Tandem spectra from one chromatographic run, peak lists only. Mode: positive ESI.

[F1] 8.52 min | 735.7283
strong (>30%): 630.6149 670.6068 706.6788
medium (5-30%): 648.6247 735.7261
weak (<5%): 88.1123 264.2670 612.5988 644.5929 706.5760 706.6286

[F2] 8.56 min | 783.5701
strong (>30%): 369.3492 703.5563 739.6274 783.5602
medium (5-30%): 184.0728 335.2190 550.6269 604.5993 605.5500 663.5710 698.6037
weak (<5%): 277.2197 295.2254 339.2898 341.3149 640.5754

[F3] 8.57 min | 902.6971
strong (>30%): 837.6782 852.6794 902.6968
medium (5-30%): 184.0726 654.6129 778.6064 815.6935
weak (<5%): 818.7063

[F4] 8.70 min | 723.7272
strong (>30%): 579.5321 658.6080 694.6794
medium (5-30%): 88.1135 369.3509 370.3565 606.6158 618.6172 630.6191 644.6358 694.5343 723.7314
weak (<5%): 262.2543 264.2687 624.6257 631.6174 636.6320 646.6078 648.6260 649.6251 662.6417

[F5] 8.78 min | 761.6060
strong (>30%): 369.3503
medium (5-30%): 184.0724 293.2101 311.2206 679.5634 696.5874
weak (<5%): 243.2086 439.3805 581.5422 656.5803 696.6899

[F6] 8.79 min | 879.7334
strong (>30%): 184.0728 852.6818
weak (<5%): 185.0757 761.5856 793.6227

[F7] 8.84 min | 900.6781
strong (>30%): 829.7106 900.6783
medium (5-30%): 184.0728 739.6264 841.5975
weak (<5%): 763.6091

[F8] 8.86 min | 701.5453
strong (>30%): 701.5447
medium (5-30%): 333.2026 383.3301 579.5317 694.6813
weak (<5%): 184.0703 369.2978 369.3490 370.3542 372.3663 618.6177 694.5424 694.5909 699.3018

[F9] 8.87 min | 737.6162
strong (>30%): 701.5456 724.6201 737.6147
medium (5-30%): 59.0623 88.1131 333.2036 369.3491 579.5316 694.6822 724.7369
weak (<5%): 370.3520 383.3280 632.6270 694.5374 724.5345

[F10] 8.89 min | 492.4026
strong (>30%): 149.0227
medium (5-30%): 102.1279 167.0331 391.2810
weak (<5%): 191.0700 209.0794 279.1566

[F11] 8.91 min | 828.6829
strong (>30%): 184.0720 660.6213 784.5798 828.6813
weak (<5%): 279.1560 391.2833

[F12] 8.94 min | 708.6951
strong (>30%): 672.6251 708.6965
medium (5-30%): 59.0631 632.6334

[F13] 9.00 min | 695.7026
strong (>30%): 264.2672 632.6315 647.4562 650.6420 656.6475
medium (5-30%): 580.5362 614.6210 695.7078
weak (<5%): 252.2664 282.2791 439.3748 591.3874 647.5506

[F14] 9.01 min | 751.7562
strong (>30%): 632.6298 647.4550 650.6415 751.7626
medium (5-30%): 102.1276 264.2680 580.5366 614.6219 656.6497 710.3862
weak (<5%): 88.1125 282.2788 602.6228 695.5372 695.6925 695.7262

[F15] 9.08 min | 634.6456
strong (>30%): 634.6497
medium (5-30%): 149.0200 177.0431 195.0181 195.0513 219.0551 237.0682 265.2803 266.2825 268.2995 279.0916 279.1118 284.2948 368.3942 369.3485 475.2903 492.4016 616.6367
weak (<5%): 175.1461 177.0072 209.0769 219.0904 237.0438 237.1006 243.2112 279.1505 363.1731 419.2309

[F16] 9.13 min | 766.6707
strong (>30%): 686.6384
medium (5-30%): 686.5532 766.6667
weak (<5%): 184.0729

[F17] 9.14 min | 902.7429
strong (>30%): 686.6381 766.5756 766.6663 815.6967
medium (5-30%): 184.0728 575.5016 605.4746 611.4638 629.4755 686.5541 766.7809 771.6128 843.6183 867.7131 885.7141
weak (<5%): 275.1989 587.4661 603.4534 719.6249 801.6691

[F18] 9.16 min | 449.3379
strong (>30%): 59.0626 149.0230 413.2649
medium (5-30%): 167.0348 301.1425 391.2835 436.3398
weak (<5%): 191.0644 279.1599 413.3129

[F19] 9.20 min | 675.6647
strong (>30%): 360.3517 640.6251
medium (5-30%): 675.6636
weak (<5%): 658.6360

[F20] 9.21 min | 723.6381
strong (>30%): 640.6262 711.5658 723.6354
medium (5-30%): 59.0627 343.2241 360.3518
weak (<5%): 325.2140 369.3496 370.3537

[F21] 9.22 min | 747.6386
strong (>30%): 59.0629 711.5671 723.6343 735.5685 735.6429 747.6362
medium (5-30%): 369.3519 370.3527 640.6256
weak (<5%): 88.1136 184.0731 243.2095 349.2118 360.3516 367.2221 367.3327 672.5742 675.6599 693.6414 695.5792 711.6339 717.6323 722.5001 722.6706 722.7158 723.7136 730.5661 730.6145

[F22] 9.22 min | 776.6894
strong (>30%): 88.1126 711.5692 735.5684 735.6425 747.6357 776.6873
medium (5-30%): 369.3506 370.3558 640.6233 723.6357 771.5897 771.6352
weak (<5%): 184.0711 611.8810 711.6470 722.7278 730.5869 745.2623 747.7205

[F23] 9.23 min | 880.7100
strong (>30%): 747.6367 776.6879 880.7112
medium (5-30%): 184.0723 640.6254 711.5616 723.6381 735.5702 735.6429 771.6141
weak (<5%): 185.0747 360.3493 369.3529 370.3533 672.5770 717.6401 722.7047 730.5829 771.5455 772.0822

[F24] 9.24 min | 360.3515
strong (>30%): 360.3490
medium (5-30%): 57.0725 71.0880 95.0830 149.0236 163.0768 313.2101
weak (<5%): 61.0606 69.0699 71.0952 85.1000 105.0393 109.1027 163.0919 205.0816

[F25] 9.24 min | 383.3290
strong (>30%): 360.3516 367.3352 383.3291
medium (5-30%): 133.1034 145.1000 147.1160 159.1155 163.0745 187.1450 199.1450 219.2108 247.2404
weak (<5%): 131.0852 135.1193 143.0821 149.0223 157.1008 173.1260 173.1311 185.1322 193.1938 213.1659 227.1772 229.1949 233.2230 261.2586 269.2229 271.2367

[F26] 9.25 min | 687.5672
strong (>30%): 369.3503 646.6461 664.6458 687.5662
medium (5-30%): 264.2685 319.2233 360.3509 367.3355 383.3298
weak (<5%): 161.1342 278.2826 282.2770 301.2141 628.6340 647.5721 664.4571

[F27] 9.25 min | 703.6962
strong (>30%): 687.5659 703.6952
medium (5-30%): 369.3509 646.6454 664.6464
weak (<5%): 184.0724 264.2675 301.2128 319.2232 360.3506 367.3354 383.3294 628.6396 640.6253 647.5738

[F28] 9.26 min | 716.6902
strong (>30%): 59.0628 369.3509 710.6395 716.6862
medium (5-30%): 367.3339 671.5727 687.5665 703.6933 706.6045
weak (<5%): 303.2289 647.5727 664.6214 664.6502 692.6267

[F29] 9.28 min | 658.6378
strong (>30%): 369.3514 640.6277
medium (5-30%): 360.3510
weak (<5%): 147.1166 161.1319

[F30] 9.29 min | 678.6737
strong (>30%): 641.6315 643.6386
medium (5-30%): 360.3520 361.3556 660.6655 678.6740
weak (<5%): 362.3595 642.6365

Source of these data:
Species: Homo sapiens
Material: plasma
Project: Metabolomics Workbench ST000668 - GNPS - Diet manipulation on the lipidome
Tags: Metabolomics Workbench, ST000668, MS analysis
